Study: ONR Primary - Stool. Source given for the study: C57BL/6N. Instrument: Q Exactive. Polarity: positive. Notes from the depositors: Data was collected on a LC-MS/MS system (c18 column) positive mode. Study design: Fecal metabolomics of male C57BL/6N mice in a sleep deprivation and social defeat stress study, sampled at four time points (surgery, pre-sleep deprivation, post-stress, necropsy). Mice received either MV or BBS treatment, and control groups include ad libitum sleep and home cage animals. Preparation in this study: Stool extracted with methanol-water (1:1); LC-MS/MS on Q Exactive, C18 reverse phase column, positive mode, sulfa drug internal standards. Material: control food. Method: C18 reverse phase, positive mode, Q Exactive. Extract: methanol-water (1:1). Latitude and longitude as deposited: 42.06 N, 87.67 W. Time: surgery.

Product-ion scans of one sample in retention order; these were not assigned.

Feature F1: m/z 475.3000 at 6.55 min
<mz_values>59.9884 67.0547 81.0698 83.0860 93.0701 95.0859 97.1015 105.0701 107.0855 121.1014 125.0962 233.1158 271.0601 475.2985</mz_values>
<intensity_values>51 108 76 136 76 134 65 76 95 67 62 119 69 999</intensity_values>

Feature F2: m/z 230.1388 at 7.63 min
<mz_values>67.0545 84.9601 85.0709 109.1010 135.1152 159.8973 230.1405</mz_values>
<intensity_values>109 70 66 142 56 69 999</intensity_values>

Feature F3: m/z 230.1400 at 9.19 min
<mz_values>108.0098 148.0869 176.8655 189.1131 230.1416</mz_values>
<intensity_values>43 221 49 100 999</intensity_values>

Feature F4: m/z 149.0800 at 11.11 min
<mz_values>62.0126 103.8727 107.0601 108.0558 149.0821</mz_values>
<intensity_values>31 33 44 62 999</intensity_values>

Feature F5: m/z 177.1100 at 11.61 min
<mz_values>135.0919 136.0868 137.0829 177.1136</mz_values>
<intensity_values>92 240 68 999</intensity_values>
